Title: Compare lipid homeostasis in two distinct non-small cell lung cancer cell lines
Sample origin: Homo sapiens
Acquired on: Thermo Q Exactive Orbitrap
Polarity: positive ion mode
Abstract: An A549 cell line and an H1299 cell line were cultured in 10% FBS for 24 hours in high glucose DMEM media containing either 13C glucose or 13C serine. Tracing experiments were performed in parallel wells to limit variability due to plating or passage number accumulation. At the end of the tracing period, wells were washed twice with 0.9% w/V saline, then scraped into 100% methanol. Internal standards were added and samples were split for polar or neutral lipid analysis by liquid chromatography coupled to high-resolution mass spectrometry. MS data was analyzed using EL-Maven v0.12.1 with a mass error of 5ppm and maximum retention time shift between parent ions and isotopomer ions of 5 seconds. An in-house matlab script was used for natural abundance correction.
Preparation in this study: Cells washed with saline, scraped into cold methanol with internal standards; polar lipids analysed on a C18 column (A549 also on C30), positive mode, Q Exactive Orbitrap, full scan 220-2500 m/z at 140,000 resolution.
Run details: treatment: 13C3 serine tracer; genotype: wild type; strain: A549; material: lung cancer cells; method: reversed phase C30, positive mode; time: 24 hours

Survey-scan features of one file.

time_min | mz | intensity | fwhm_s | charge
24.57 | 417.3765 | 3.2e5 | 19 | -
24.57 | 577.4469 | 3.1e5 | 9 | -
24.57 | 554.3476 | 3.1e5 | 24 | -
24.57 | 674.5915 | 3.1e5 | 20 | -
24.57 | 1077.8999 | 3.0e5 | 20 | 1
24.57 | 830.7705 | 3.0e5 | 33 | -
24.57 | 962.7340 | 2.8e5 | 31 | -
24.57 | 782.6963 | 2.8e5 | 12 | -
24.57 | 773.7300 | 2.7e5 | 30 | -
24.57 | 815.7785 | 2.6e5 | 13 | -
24.57 | 555.2511 | 2.4e5 | 13 | -
24.57 | 425.2144 | 2.4e5 | 25 | -
24.57 | 1020.7758 | 2.4e5 | 10 | -
24.57 | 643.6042 | 2.3e5 | 21 | -
24.57 | 789.6131 | 2.3e5 | 31 | -
24.57 | 694.7179 | 2.2e5 | 10 | -
24.57 | 440.3575 | 2.0e5 | 21 | -
24.57 | 787.7453 | 1.8e5 | 8 | -
24.58 | 867.8195 | 5.7e5 | 8 | -
24.58 | 1214.1718 | 2.6e5 | 8 | -
24.58 | 389.3814 | 2.0e5 | 9 | -
24.60 | 400.2538 | 2.9e5 | 23 | -
24.60 | 808.7752 | 2.6e5 | 11 | 1
24.60 | 836.8058 | 2.6e5 | 10 | -
24.60 | 1104.9192 | 2.0e5 | 11 | -
24.61 | 1234.1411 | 8.0e5 | 8 | 1
24.61 | 223.0634 | 2.0e5 | 10 | -
24.61 | 388.2190 | 1.9e5 | 43 | -
24.63 | 1014.8705 | 2.4e5 | 8 | -
24.63 | 312.2531 | 1.9e5 | 7 | -
24.63 | 1040.8931 | 1.8e5 | 11 | -
24.63 | 773.6920 | 1.7e5 | 9 | -
24.64 | 715.5982 | 3.0e5 | 34 | -
24.64 | 1279.1997 | 2.1e5 | 9 | -
24.64 | 402.3567 | 1.9e5 | 43 | -
24.64 | 539.3117 | 1.7e5 | 26 | -
24.65 | 1006.8759 | 4.6e5 | 6 | -
24.65 | 765.5913 | 4.3e5 | 10 | -
24.65 | 404.2352 | 3.7e5 | 29 | -
24.65 | 298.2738 | 3.7e5 | 7 | -
24.65 | 905.6971 | 2.1e5 | 15 | -
24.67 | 1008.8919 | 3.9e5 | 22 | -
24.67 | 956.8481 | 3.2e5 | 4 | -
24.67 | 1012.8652 | 2.9e5 | 13 | 1
24.67 | 537.5239 | 2.5e5 | 9 | -
24.67 | 1035.9121 | 2.1e5 | 5 | -
24.67 | 421.2991 | 2.0e5 | 9 | -
24.68 | 646.6324 | 2.7e5 | 18 | -
24.68 | 1008.9632 | 1.9e5 | 10 | -
24.68 | 711.6875 | 1.7e5 | 20 | -
24.70 | 989.8560 | 2.7e5 | 3 | -
24.70 | 834.7910 | 1.7e5 | 9 | -
24.71 | 466.2587 | 7.0e5 | 156 | -
24.71 | 766.5948 | 3.0e5 | 7 | -
24.71 | 665.4607 | 2.3e5 | 9 | -
24.71 | 279.1589 | 2.0e5 | 34 | -
24.72 | 958.8815 | 7.8e5 | 13 | 1
24.72 | 1009.8969 | 2.7e5 | 12 | -
24.72 | 1102.9083 | 2.3e5 | 33 | -
24.72 | 943.8514 | 2.1e5 | 5 | -
24.75 | 673.5292 | 1.7e5 | 10 | -
24.77 | 916.8320 | 1.9e5 | 6 | 1
24.78 | 928.8327 | 8.1e5 | 6 | 1
24.78 | 786.6520 | 5.9e5 | 10 | 1
24.78 | 925.7615 | 2.1e5 | 5 | -
24.78 | 941.8556 | 2.0e5 | 8 | -
24.80 | 909.7877 | 8.0e5 | 8 | 1
24.80 | 690.6175 | 5.7e5 | 7 | 1
24.80 | 695.5736 | 4.5e5 | 5 | -
24.80 | 1026.9550 | 2.3e5 | 35 | -
24.80 | 542.3387 | 1.8e5 | 6 | -
24.81 | 946.8784 | 6.6e5 | 7 | -
24.81 | 944.8639 | 3.5e5 | 12 | 1
24.81 | 763.7038 | 2.1e5 | 37 | -
24.81 | 718.6455 | 2.1e5 | 20 | -
24.81 | 716.6375 | 1.9e5 | 15 | -
24.82 | 897.6549 | 2.7e5 | 18 | -
24.82 | 409.1981 | 2.1e5 | 11 | -
24.82 | 680.4813 | 2.0e5 | 11 | -
24.84 | 726.6862 | 3.8e5 | 8 | -
24.84 | 724.7286 | 2.4e5 | 20 | -
24.84 | 734.6956 | 2.1e5 | 50 | -
24.85 | 548.4264 | 3.2e5 | 53 | -
24.85 | 606.5536 | 2.6e5 | 7 | -
24.85 | 900.7499 | 2.3e5 | 6 | -
24.87 | 605.5496 | 2.6e5 | 12 | -
24.87 | 798.6908 | 2.0e5 | 5 | -
24.87 | 694.7181 | 1.8e5 | 14 | -
24.90 | 812.6681 | 4.3e5 | 6 | 1
24.90 | 899.7455 | 3.7e5 | 8 | -
24.91 | 893.8358 | 7.3e5 | 15 | -
24.91 | 579.5349 | 5.5e5 | 9 | -
24.91 | 1053.9018 | 4.8e5 | 13 | -
24.91 | 980.8634 | 4.6e5 | 5 | -
24.91 | 580.5384 | 3.7e5 | 5 | -
24.91 | 577.5181 | 3.5e5 | 8 | -
24.91 | 751.6354 | 3.0e5 | 14 | -
24.91 | 1002.8023 | 2.3e5 | 12 | -
24.91 | 1081.9325 | 2.3e5 | 9 | -
24.92 | 297.2422 | 2.0e5 | 43 | -
24.95 | 856.6711 | 6.6e5 | 7 | 1
24.95 | 551.5034 | 3.3e5 | 8 | -
24.95 | 976.7861 | 3.0e5 | 10 | -
24.97 | 866.8167 | 8.8e5 | 7 | 1
24.97 | 1052.8988 | 8.3e5 | 14 | -
24.97 | 750.6368 | 5.0e5 | 8 | -
24.97 | 978.7864 | 2.6e5 | 6 | -
24.97 | 1031.8387 | 2.2e5 | 14 | -
24.97 | 732.5467 | 1.9e5 | 10 | -
24.98 | 764.6785 | 2.8e5 | 21 | -
24.99 | 1054.9098 | 6.9e5 | 12 | 1
24.99 | 897.6549 | 3.5e5 | 3 | -
24.99 | 838.6841 | 2.5e5 | 8 | -
24.99 | 884.7022 | 2.3e5 | 3 | -
24.99 | 1176.9530 | 2.2e5 | 9 | -
24.99 | 740.5756 | 2.0e5 | 12 | -
24.99 | 743.7199 | 1.9e5 | 20 | -
25.01 | 956.8653 | 8.3e5 | 14 | 1
25.01 | 742.6500 | 2.9e5 | 6 | -
25.01 | 1078.9131 | 2.7e5 | 20 | 1
25.01 | 716.6368 | 2.6e5 | 14 | -
25.01 | 886.7006 | 2.2e5 | 6 | -
25.01 | 405.2266 | 1.8e5 | 46 | -
25.02 | 1032.8970 | 3.0e5 | 9 | 1
25.02 | 721.5863 | 1.9e5 | 16 | -
25.02 | 609.5930 | 1.9e5 | 17 | -
25.04 | 441.2975 | 3.0e5 | 20 | -
25.04 | 1044.9548 | 2.4e5 | 54 | -
25.04 | 799.7391 | 2.0e5 | 48 | -
25.04 | 715.6333 | 1.9e5 | 9 | -
25.04 | 962.7361 | 1.9e5 | 4 | -
25.06 | 554.3478 | 2.2e5 | 36 | -
25.06 | 789.7258 | 1.9e5 | 16 | -
25.08 | 1030.8949 | 3.6e5 | 13 | 1
25.09 | 944.8647 | 2.7e5 | 21 | -
25.09 | 1034.9082 | 2.5e5 | 18 | -
25.11 | 1008.8943 | 4.0e5 | 18 | 1
25.11 | 740.6015 | 3.1e5 | 31 | -
25.11 | 680.4815 | 2.1e5 | 21 | -
25.11 | 1246.1628 | 2.0e5 | 7 | -
25.12 | 443.1826 | 1.9e5 | 42 | -
25.14 | 1014.9175 | 2.9e5 | 8 | -
25.14 | 444.2802 | 1.9e5 | 42 | -
25.14 | 757.6992 | 1.8e5 | 21 | -
25.15 | 919.8488 | 4.9e5 | 10 | -
25.15 | 798.6911 | 2.1e5 | 24 | -
25.15 | 555.2513 | 1.9e5 | 12 | -
25.16 | 466.3799 | 2.3e5 | 25 | -
25.16 | 479.3196 | 2.2e5 | 54 | -
25.16 | 674.5914 | 2.0e5 | 24 | -
25.18 | 542.3383 | 1.8e5 | 39 | -
25.19 | 890.8517 | 2.8e5 | 9 | -
25.19 | 996.9099 | 2.1e5 | 17 | -
25.19 | 490.3842 | 1.8e5 | 25 | -
25.21 | 864.7004 | 3.8e5 | 9 | -
25.21 | 786.7434 | 3.7e5 | 8 | -
25.21 | 732.5444 | 2.3e5 | 7 | -
25.21 | 738.5723 | 2.1e5 | 6 | -
25.21 | 273.0966 | 2.0e5 | 27 | -
25.21 | 1269.1428 | 1.9e5 | 16 | -
25.22 | 862.8227 | 3.4e5 | 8 | 1
25.22 | 772.6925 | 2.4e5 | 60 | -
25.24 | 920.8625 | 7.1e5 | 8 | 1
25.24 | 982.8756 | 6.5e5 | 9 | -
25.24 | 1057.9678 | 3.0e5 | 14 | -
25.24 | 741.5758 | 2.1e5 | 3 | -
25.24 | 673.5295 | 2.0e5 | 39 | -
25.25 | 815.7363 | 2.4e5 | 71 | -
25.25 | 1246.1621 | 2.0e5 | 23 | 1
25.25 | 971.8897 | 1.8e5 | 8 | -
25.25 | 389.3816 | 1.7e5 | 26 | -
25.26 | 987.8875 | 3.7e5 | 13 | -
25.26 | 564.5432 | 2.2e5 | 8 | -
25.28 | 797.7239 | 2.9e5 | 12 | -
25.28 | 812.7068 | 2.8e5 | 9 | 1
25.28 | 1056.9650 | 2.6e5 | 33 | -
25.28 | 796.7109 | 2.5e5 | 67 | -
25.28 | 452.2428 | 2.1e5 | 14 | -
25.28 | 724.7290 | 1.7e5 | 4 | -
25.29 | 864.8378 | 5.5e5 | 7 | 1
25.29 | 740.5750 | 2.5e5 | 25 | -
25.29 | 895.8511 | 2.3e5 | 7 | -
25.31 | 836.8061 | 8.9e5 | 8 | 1
25.31 | 866.8157 | 8.5e5 | 7 | 1
25.31 | 769.6944 | 4.5e5 | 7 | 1
25.31 | 563.5396 | 4.3e5 | 8 | -
25.31 | 726.6861 | 3.6e5 | 37 | -
25.31 | 773.6926 | 2.1e5 | 44 | -
25.31 | 743.7211 | 1.8e5 | 9 | -
25.32 | 777.6704 | 3.1e5 | 7 | -
25.32 | 470.3324 | 1.8e5 | 13 | -
25.33 | 778.6681 | 2.9e5 | 8 | -
25.35 | 804.6994 | 5.9e5 | 8 | 1
25.35 | 783.5818 | 3.0e5 | 8 | -
25.35 | 726.6108 | 1.8e5 | 23 | -
25.36 | 776.6668 | 7.9e5 | 7 | -
25.36 | 671.5755 | 2.8e5 | 7 | -
25.38 | 1057.9669 | 2.5e5 | 11 | -
25.38 | 998.9200 | 2.5e5 | 51 | 1
25.38 | 439.2307 | 2.3e5 | 83 | -
